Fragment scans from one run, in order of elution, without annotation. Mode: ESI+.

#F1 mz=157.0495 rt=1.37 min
m/z:68.026, ab:4 / m/z:142.026, ab:27 / m/z:157.049, ab:100

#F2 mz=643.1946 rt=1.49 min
m/z:259.107, ab:5 / m/z:261.123, ab:24 / m/z:276.135, ab:6 / m/z:294.029, ab:7 / m/z:296.030, ab:5 / m/z:312.040, ab:47 / m/z:313.043, ab:5 / m/z:314.037, ab:23 / m/z:322.025, ab:8 / m/z:365.066, ab:8 / m/z:367.063, ab:6 / m/z:383.076, ab:100 / m/z:384.080, ab:16 / m/z:385.074, ab:47

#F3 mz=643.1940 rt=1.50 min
m/z:259.107, ab:4 / m/z:261.123, ab:26 / m/z:276.134, ab:7 / m/z:294.029, ab:7 / m/z:296.029, ab:5 / m/z:312.040, ab:47 / m/z:313.043, ab:6 / m/z:314.037, ab:22 / m/z:322.024, ab:7 / m/z:365.066, ab:8 / m/z:367.067, ab:5 / m/z:383.076, ab:100 / m/z:384.080, ab:16 / m/z:385.074, ab:47

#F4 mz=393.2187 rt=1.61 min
m/z:70.066, ab:13 / m/z:110.071, ab:5 / m/z:166.086, ab:4 / m/z:169.132, ab:5 / m/z:197.128, ab:100 / m/z:198.131, ab:8 / m/z:213.123, ab:16 / m/z:235.120, ab:7

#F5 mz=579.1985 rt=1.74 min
m/z:194.084, ab:5 / m/z:197.128, ab:5 / m/z:210.079, ab:38 / m/z:211.083, ab:4 / m/z:294.029, ab:11 / m/z:296.028, ab:6 / m/z:312.040, ab:59 / m/z:313.044, ab:6 / m/z:314.036, ab:23 / m/z:322.024, ab:9 / m/z:365.066, ab:9 / m/z:383.077, ab:100 / m/z:384.080, ab:14 / m/z:385.074, ab:41

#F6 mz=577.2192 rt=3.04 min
m/z:70.065, ab:4 / m/z:210.079, ab:18 / m/z:278.034, ab:4 / m/z:296.045, ab:94 / m/z:297.048, ab:11 / m/z:298.042, ab:42 / m/z:306.030, ab:10 / m/z:308.027, ab:5 / m/z:349.071, ab:5 / m/z:350.057, ab:8 / m/z:367.082, ab:100 / m/z:368.085, ab:14 / m/z:369.079, ab:47 / m/z:575.281, ab:6

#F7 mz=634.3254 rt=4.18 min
m/z:102.092, ab:31 / m/z:215.118, ab:15 / m/z:261.123, ab:100 / m/z:262.127, ab:16 / m/z:390.202, ab:72 / m/z:391.205, ab:17

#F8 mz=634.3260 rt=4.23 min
m/z:102.091, ab:29 / m/z:213.124, ab:4 / m/z:215.118, ab:13 / m/z:261.123, ab:100 / m/z:262.126, ab:16 / m/z:390.202, ab:68 / m/z:391.204, ab:16

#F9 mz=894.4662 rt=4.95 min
m/z:213.125, ab:3 / m/z:360.192, ab:1 / m/z:872.448, ab:3 / m/z:872.949, ab:3 / m/z:894.460, ab:100

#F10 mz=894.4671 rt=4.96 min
m/z:213.124, ab:2 / m/z:360.192, ab:1 / m/z:466.241, ab:1 / m/z:872.449, ab:2 / m/z:872.949, ab:2 / m/z:894.460, ab:100

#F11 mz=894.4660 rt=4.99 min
m/z:213.123, ab:1 / m/z:326.208, ab:1 / m/z:466.242, ab:1 / m/z:872.447, ab:3 / m/z:872.950, ab:3 / m/z:873.455, ab:1 / m/z:885.456, ab:1 / m/z:894.461, ab:100

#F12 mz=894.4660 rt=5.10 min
m/z:466.241, ab:2 / m/z:579.325, ab:1 / m/z:678.393, ab:1 / m/z:872.451, ab:4 / m/z:872.952, ab:3 / m/z:873.452, ab:2 / m/z:873.954, ab:1 / m/z:885.459, ab:1 / m/z:885.956, ab:1 / m/z:886.457, ab:1 / m/z:894.462, ab:100

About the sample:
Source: Burkholderia
Instrument: impact
Preparation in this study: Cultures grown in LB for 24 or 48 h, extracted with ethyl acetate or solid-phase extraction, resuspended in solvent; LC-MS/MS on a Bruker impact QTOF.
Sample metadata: medium: LB; strain: Burkholderia multivorans CF-1; time: 48 h; extract: solid-phase extraction
Project: Burkholderia trimethoprim LB
